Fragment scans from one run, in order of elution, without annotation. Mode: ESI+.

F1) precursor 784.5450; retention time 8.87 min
strong (>30%): 122.0960 226.9476 782.1970
medium (5-30%): 100.0520 107.0721 122.0211 123.0989 124.0921 129.9848 145.9620 158.9651 177.0869 189.0940 233.0798 235.0947 243.9394 292.9655 306.1686 310.9232 353.1714 357.1511 439.2112 466.8979 495.2769 519.3727 551.3488 595.2866 646.4601 675.4296 699.0750 715.9785 729.5327 731.5381 751.6074 781.1960 782.5284

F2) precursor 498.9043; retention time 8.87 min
strong (>30%): 125.0718 158.9644 211.9268 287.1387 483.3525
medium (5-30%): 116.9006 117.0491 142.1828 172.1141 184.8890 186.9161 199.1367 226.9513 226.9579 238.9411 243.9387 252.8753 270.0325 279.1681 347.2086 365.2267 371.1521 373.1426 388.1814 395.1453 395.2521 415.2881 437.3874 445.3654 451.2186 454.8915 487.1273 493.0092 496.3425 497.2120 497.3940

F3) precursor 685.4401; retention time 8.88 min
strong (>30%): 685.4337
medium (5-30%): 683.4279
weak (<5%): 120.9879 122.0916 129.9885 137.0982 140.0291 147.1235 158.9570 173.1575 195.1408 196.1012 219.0616 221.0575 226.9514 227.9671 235.8411 271.0115 283.2568 290.0840 312.2971 327.0769 329.0866 356.2868 357.1401 383.1399 402.2293 465.2140 513.4258 525.8705 585.4703 587.5526 617.3397 648.8718 682.5056 683.4675

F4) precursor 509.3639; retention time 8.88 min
strong (>30%): 129.9940 149.0222 158.9595 162.9490 184.8918 186.0465 216.7875 242.1176 269.8137 269.8824 287.8781 306.2002 307.1657 326.1327 357.1439 365.1281 372.1555 401.1463 419.3177 421.2149 469.3356 496.5070 497.2124 497.4033 506.3249 506.3609 507.3313 507.4812

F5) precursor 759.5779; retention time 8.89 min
strong (>30%): 226.9538 757.5426 759.5806
medium (5-30%): 95.0682 128.9455 158.9696 197.9787 198.9713 219.1382 228.1414 243.9391 262.0954 265.9642 269.8660 311.2964 312.2585 348.0290 390.1920 405.1985 423.2099 430.9184 496.3385 500.8226 532.8723 535.3220 572.3304 599.5925 650.4849 660.1040 684.7729 714.5739 715.3901 756.1165 756.5465 757.0471 757.4814

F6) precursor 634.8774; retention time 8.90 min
strong (>30%): 158.9648 226.9505 310.3051 333.2773 335.3406 371.2423
medium (5-30%): 120.9879 129.9850 145.9574 163.9388 165.0620 180.0953 226.8925 242.9297 252.8755 265.9604 274.0047 278.0985 298.1907 299.1160 311.3131 322.2052 330.1526 333.1865 366.2318 429.0035 476.3206 484.5307 509.3008 576.4301 579.3846 598.3795 631.5437 632.4235 632.4810

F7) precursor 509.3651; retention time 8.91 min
strong (>30%): 107.9651 122.0985 207.9565 218.1146 254.2865 297.2882 317.1067 345.1359 371.1715 475.8136 486.0005 506.3394 507.3322 509.3615
medium (5-30%): 172.1092 236.7564 288.1556 320.1763 335.2357 367.1092 377.6942 446.2240 469.3216 478.8444 501.4386 507.2581 507.4150
weak (<5%): 360.3263

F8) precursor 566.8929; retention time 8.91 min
strong (>30%): 122.1051 158.9626 226.9482 282.2729 283.2809 563.8923 564.3823
medium (5-30%): 100.0722 158.0253 159.1406 184.8882 185.8895 195.0912 225.8838 226.9859 227.9615 241.7528 298.3701 309.3153 310.3017 311.2962 313.3363 331.1776 348.2637 363.1843 388.1042 395.2058 397.1351 402.3399 417.2020 419.3064 424.1784 486.1936 522.1540 563.4482 565.3284

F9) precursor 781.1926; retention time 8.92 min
strong (>30%): 101.8903 122.0974 123.1012 216.9169 218.9148 222.7598 226.9516 276.9287 333.9542 371.1656 389.2028 410.3236 430.8987 469.3712 512.8723 656.3931 741.8203 778.5682 779.5198 781.1884
medium (5-30%): 107.0726 158.9624 270.9696 354.9102 361.0229 375.9363 413.9682 518.9753 545.3690 581.2558 644.5204 677.8598 693.4997 711.3815 712.4329 779.6786

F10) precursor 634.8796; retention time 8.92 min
strong (>30%): 158.9635 226.9530 283.2619 313.9708
medium (5-30%): 106.9480 132.0904 133.0850 140.0812 147.9966 174.0022 176.9657 195.0884 198.8734 216.9140 227.9596 252.8888 265.9736 271.7794 275.8666 306.3506 310.0334 310.3278 311.3029 312.0130 320.8676 330.2437 362.9189 366.1908 459.3610 476.9518 529.4881 547.3555 563.4293 569.3168 603.3914 632.7410

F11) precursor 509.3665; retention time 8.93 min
strong (>30%): 116.0587 122.0916 128.0543 135.0967 158.9620 174.1331 183.0965 184.8999 208.9503 228.8423 234.0868 235.1416 257.1663 279.9037 281.9720 336.7855 371.1552 372.1593 422.8217 439.2503 444.7233 464.8492 493.4074 506.3420 507.3301
medium (5-30%): 207.9532 236.9917 262.8176 379.8005 429.3292 470.3494 506.4907

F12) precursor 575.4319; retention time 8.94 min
strong (>30%): 226.9569 233.1225 239.0244 371.1479 433.1937 463.2736 463.3109 464.2945 542.2998 573.4039 575.4255
medium (5-30%): 128.9590 158.9670 236.9825 242.9576 258.0703 263.0823 358.1902 362.9256 364.2881 366.3347 370.1999 373.1583 401.0266 407.2765 409.1302 419.3584 455.3334 462.1754 509.3839 535.3376 535.5080 539.8693 556.4296 572.4208

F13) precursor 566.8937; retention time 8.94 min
strong (>30%): 158.9648 226.9527 563.4011 564.3916
medium (5-30%): 122.0960 129.9872 162.0179 184.0025 238.9075 247.9090 259.0625 277.9558 282.2657 310.3166 311.2839 311.2972 352.8950 381.1903 385.8794 392.0656 450.3654 456.2938 470.3408 481.2679 487.3210 510.1928 522.3666 563.3052 563.4374 564.5577 564.6076

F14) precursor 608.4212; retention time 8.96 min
strong (>30%): 158.9692 283.2605 608.4219
medium (5-30%): 129.9880 200.8652 202.9921 221.0931 226.9543 237.0898 237.1113 242.9235 252.9832 265.9667 266.9998 286.2393 301.0205 308.2131 310.3097 312.3148 317.0746 318.0673 362.9144 465.7810 475.3093 497.2303 500.0570 515.8144 538.2152 542.7543 565.1539 566.2664 567.2709 577.3984 605.4150 606.3568 606.4385

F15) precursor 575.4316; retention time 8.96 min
strong (>30%): 132.9930 154.1089 243.9410 356.0728 512.3487 540.3367 575.4283
medium (5-30%): 128.0881 227.9521 238.9014 247.1579 259.1331 272.0973 282.1259 283.6988 299.2710 301.0261 315.1880 351.1923 371.1593 372.1723 375.1951 402.3312 420.1823 429.3294 436.6930 455.3464 464.3090 493.7393 509.3797 532.3580 541.3411 572.3210 572.5115 573.3090 573.4099

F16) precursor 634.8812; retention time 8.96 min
strong (>30%): 158.9638 226.9528
medium (5-30%): 177.0898 189.7707 208.1111 226.8836 283.2589 310.2851 311.2851 312.2937 320.9775 336.1795 362.9409 379.2811 382.7620 387.1491 415.2643 430.9351 482.3690 497.2658 519.3553 547.3824 547.4383 553.3449 560.4512 563.4991 565.4378 566.4369 567.3040 569.3490 598.3895 631.3889 631.5539 632.3694 632.8651 633.1054

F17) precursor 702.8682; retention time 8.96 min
strong (>30%): 115.9901 158.9644 226.9543 289.1036 362.9341
medium (5-30%): 111.0515 117.0880 122.0968 135.0043 170.9567 208.9619 227.9491 228.9478 245.1168 251.0370 265.9664 284.8268 285.1023 294.9518 299.0070 333.2084 336.9354 345.0983 350.1673 360.1140 361.1648 369.1592 404.1297 447.9107 471.3213 498.8871 507.1406 512.8353 545.3633 634.4382 699.4783

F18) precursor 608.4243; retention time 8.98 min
strong (>30%): 608.4182
medium (5-30%): 95.0845 107.0671 176.1348 184.8910 186.9162 198.0542 222.0943 226.1076 238.0990 243.9425 256.9588 282.2823 283.2625 285.0274 306.9946 310.1482 310.2954 316.0667 317.0557 319.0265 335.0612 336.0718 337.0739 397.0587 414.1129 436.5139 463.7340 530.2885 538.3995 605.4196 605.8306 606.3169 606.4013 606.9106
weak (<5%): 107.9649

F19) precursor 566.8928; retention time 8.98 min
strong (>30%): 141.1240 142.9385 158.9620 189.1404 226.9510 311.2603 332.8921 452.5007 485.3588 563.3815 564.4014 565.0399
medium (5-30%): 107.9235 123.1561 158.9243 159.9673 226.7395 227.1953 229.7374 281.2872 282.2828 310.3050 311.2989 331.2202 371.1731 378.2195 389.2960 409.1824 505.3624 524.3835 532.3851 532.8766 563.8389 565.3119

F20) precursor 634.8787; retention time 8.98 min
strong (>30%): 158.9648 226.9508
medium (5-30%): 153.8273 162.1091 167.0702 194.8600 198.9740 199.0835 211.0875 227.9489 281.2371 286.1650 294.9397 298.2765 327.3089 329.2381 334.8632 345.1868 358.0282 362.9408 377.2215 395.2206 419.2523 477.3157 525.2908 530.3848 546.3720 563.2719 563.3806 607.3857 617.5916 631.5834 632.4662 632.5692 633.3553

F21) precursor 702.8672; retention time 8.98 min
strong (>30%): 122.0953 158.9650 226.9522 350.1708
medium (5-30%): 159.9774 162.9286 177.1214 216.9222 227.9513 239.1812 243.9295 263.1371 280.9735 283.2634 289.1064 298.9093 299.1985 304.1140 327.0821 352.1998 360.9641 361.1426 362.9162 372.2360 388.8602 430.9182 434.2950 527.6381 527.9536 537.3701 579.9929 586.4481 639.2896 669.9684 670.3755 699.4595

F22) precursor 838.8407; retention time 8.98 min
strong (>30%): 226.9535
medium (5-30%): 119.1016 122.1003 126.0285 134.9994 150.1053 158.9617 174.9482 175.9526 215.1348 232.9037 239.9606 256.3020 268.2988 279.0784 284.9911 287.0377 294.9346 310.6882 312.8354 331.2672 362.9301 387.9738 389.1075 409.7462 415.3613 426.8048 430.9202 467.2164 504.2534 573.8357 699.4700 767.0351 801.8278 807.0154 835.5881

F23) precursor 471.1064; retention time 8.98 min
strong (>30%): 116.0532 172.1179 469.3825
medium (5-30%): 102.0890 117.0513 122.0915 125.0874 127.1415 128.9522 129.9864 173.1192 226.9554 234.0471 241.9781 259.9056 268.1227 286.0303 348.9354 354.2721 362.8610 365.2383 397.2411 434.3293 466.5284 469.0979 471.1078

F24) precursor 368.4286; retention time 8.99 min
strong (>30%): 368.4242
medium (5-30%): 120.1181 134.1015 160.9910 161.0389 175.9500 206.0803 207.1359 214.1056 283.1160 284.2994 285.2936 302.0385 302.1319 310.3094 313.1241 324.3210 324.3952 338.1619

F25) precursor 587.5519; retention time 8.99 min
strong (>30%): 158.9670 240.9606 247.1730 256.8408 282.1581 320.8917 362.1927 400.1302 418.2559 419.2604 474.3106 475.3354 530.3741 531.3832 584.3596 584.8707 585.3352 585.4603 587.5462
medium (5-30%): 205.8461 226.0956 230.9305 250.0719 255.8593 264.7894 281.2905 282.2694 323.1561 345.9045 363.1871 372.1707 420.2758 473.1028 474.3958 485.4728 585.4010

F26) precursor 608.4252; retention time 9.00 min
strong (>30%): 608.4198
medium (5-30%): 226.9464 310.3083 335.0694
weak (<5%): 107.9712 129.9880 134.9974 144.0927 191.1483 237.0952 265.9616 267.0942 271.0838 278.0172 283.2656 284.2628 286.8424 301.0216 317.0576 337.9372 362.9410 373.2277 400.8436 407.2446 415.2401 472.4023 483.8565 549.2654 555.2709 564.2998 565.2484 565.2801 605.4244 606.3442 606.3825 606.8845

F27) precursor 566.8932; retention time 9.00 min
strong (>30%): 158.9667 226.9525 282.2931 563.3757 564.3915 565.3875
medium (5-30%): 122.0983 129.9918 152.9179 162.9669 199.0893 225.1064 226.8596 227.2015 238.2067 255.2296 271.1624 275.2978 288.1552 295.9714 310.3098 312.3168 320.7530 355.3334 373.1624 429.1439 452.2599 470.3238 485.3549 532.5464 561.7619 563.8630 564.1041 564.3583 565.1067 565.1493

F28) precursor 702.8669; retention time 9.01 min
strong (>30%): 158.9634 226.9509 362.9304
medium (5-30%): 122.1017 133.9818 156.9909 157.1730 164.9241 171.9993 173.1261 184.8875 185.0814 194.9936 208.8009 227.9534 230.1178 244.9379 252.8757 265.9587 280.2003 289.1223 294.9438 305.0834 309.2798 326.1544 327.1724 345.1559 359.1479 397.1979 417.1850 430.9081 446.2990 609.4237 700.3740 700.8663 701.3501

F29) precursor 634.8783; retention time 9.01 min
strong (>30%): 158.9648 226.9507
medium (5-30%): 122.8339 123.1076 147.1260 159.9599 165.0545 227.2255 227.9606 240.2415 253.2208 255.2296 283.2703 300.9157 311.2940 321.1987 321.8732 322.2304 348.9320 362.9315 363.9237 421.2642 440.7702 448.0371 474.2859 475.3180 485.7979 488.3192 509.3034 519.2828 530.3624 582.2821 602.2230 631.4224 632.5531 632.9371

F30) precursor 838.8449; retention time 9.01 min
strong (>30%): 158.9689 226.9497
medium (5-30%): 106.9519 173.0790 175.1274 216.9195 226.8866 227.9536 242.1611 243.9421 265.9674 283.0192 294.9366 295.2049 306.9391 309.9873 320.1402 336.9281 362.9210 365.9388 372.1711 374.9099 417.8967 430.9034 452.9500 489.3180 507.1407 608.4464 688.3507 715.6068 740.7786 771.5569 809.6248 816.7931 835.5084 836.5753

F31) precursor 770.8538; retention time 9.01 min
strong (>30%): 158.9664 226.9529 294.9367 362.9274
medium (5-30%): 109.0721 147.1250 150.1274 161.0138 184.1214 184.8919 186.1336 188.1620 195.0047 227.9618 229.0081 249.0825 265.9619 283.2637 308.0839 314.1713 327.6730 341.1462 343.1084 345.1723 360.9409 364.9306 430.9121 459.0276 473.0666 567.2568 579.3179 610.4461 617.2213 705.3968 717.2955 727.4590

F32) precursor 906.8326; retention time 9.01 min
strong (>30%): 158.9674 161.1149 226.9534 362.9303 430.9182
medium (5-30%): 128.9523 129.9873 158.1902 174.9352 191.0698 216.9312 227.9589 228.9548 283.2632 284.2561 294.9387 301.1643 304.9826 349.1219 352.6672 354.9921 379.1261 383.3815 386.8968 390.1097 396.1672 438.1792 441.2342 535.0755 636.4652 657.6266 702.8541 711.0989 740.3616 767.0965 903.5958

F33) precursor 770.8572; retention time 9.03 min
strong (>30%): 226.9507
medium (5-30%): 108.0814 129.9830 158.9637 161.1303 164.9883 179.0636 191.1032 193.0478 194.9884 227.9559 243.9426 265.9542 289.0957 295.0687 325.8783 343.1496 349.9335 361.9679 362.9329 389.9493 401.2150 414.2762 417.9870 424.3343 473.0726 498.8882 499.9054 505.2297 526.8491 551.3160 701.3999 703.6102 705.3746 713.6295 768.4960

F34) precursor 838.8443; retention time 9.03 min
strong (>30%): 158.9658 226.9518 362.9279 430.9055
medium (5-30%): 114.9616 166.8290 173.0767 174.0836 176.1300 197.9651 205.0479 210.0571 243.1164 244.9217 283.2709 293.1061 294.9529 354.9065 363.9244 394.4110 401.9463 420.8647 427.1556 434.9406 478.3047 552.3306 583.8836 608.4279 609.4249 610.4719 637.5666 685.1079 711.3817 720.1301 736.8363 835.7194

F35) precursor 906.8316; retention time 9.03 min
strong (>30%): 226.9506 430.9270
medium (5-30%): 122.0963 129.9875 158.9647 173.0453 213.1520 239.0974 239.2374 265.9672 267.0101 283.2609 294.9417 298.9137 301.8976 311.2993 319.0555 362.9308 364.9389 394.3359 431.8909 433.9201 437.8635 448.2234 469.3325 470.2816 486.3385 491.1566 499.1060 502.8882 528.7924 567.1583 702.1064 759.5756 785.6477 838.8062

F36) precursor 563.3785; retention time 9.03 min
strong (>30%): 158.9646 226.9512 563.3801
medium (5-30%): 119.9004 129.9830 136.1169 168.8764 184.2082 192.1363 239.0927 273.1429 274.1800 281.3020 282.2784 283.2910 294.9392 298.3354 310.1245 310.2998 332.2180 335.2394 343.0906 379.2741 407.2213 426.3128 454.4729 486.7249 519.2566 524.8450 537.6716 560.5136 561.3917

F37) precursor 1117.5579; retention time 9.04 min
strong (>30%): 172.1151 471.1076 473.1029
medium (5-30%): 101.8762 116.0528 117.0560 128.1447 173.1185 174.1151 226.9535 239.1112 258.0710 265.9652 269.1772 286.0309 288.0443 301.1062 303.1473 322.1488 336.9288 378.1259 401.9290 403.9385 430.9145 469.2376 470.9594 471.2964 472.1119 472.9960 474.1017 475.0917 509.1337 565.1882 678.8449 712.3428 1115.8523

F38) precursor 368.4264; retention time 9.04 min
strong (>30%): 151.0827 325.3217 368.4279
medium (5-30%): 184.8815 206.9962 208.1087 282.2883 283.1269 283.2673 295.0140 314.9591 324.3137 337.1846 354.1544

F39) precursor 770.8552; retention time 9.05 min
strong (>30%): 158.9641 226.9516
medium (5-30%): 103.9437 107.8576 108.0851 129.9885 175.9556 177.0900 188.0230 197.9734 228.9564 244.9039 252.8787 266.9709 294.9410 298.9341 320.8568 327.3420 352.1109 352.9069 354.9100 362.4260 362.9281 364.9196 388.8376 418.0152 473.0845 479.2842 484.2775 524.2434 567.1437 677.3362 709.4078 757.4044 767.4944 767.9576

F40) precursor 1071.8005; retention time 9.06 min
strong (>30%): 226.9529 1071.8033
medium (5-30%): 129.9897 138.9035 158.9650 200.9445 218.9088 238.9848 294.9386 308.1612 318.1068 320.8586 336.0049 336.9395 341.2238 362.9358 417.1733 430.9173 463.8893 479.1361 498.9020 558.8511 570.8420 588.6638 592.8870 594.8027 660.8054 686.4417 735.4156 740.8662 847.5148 848.5770 878.9679 959.6801 960.6672 1068.7408

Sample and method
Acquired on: maXis
Sample: run type: standard; material: natural product library compound MLS000737867; method: Bruker maXis qTOF, positive ESI, C18 reversed phase LC-MS/MS
Data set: NIH Natural Products Library
Repository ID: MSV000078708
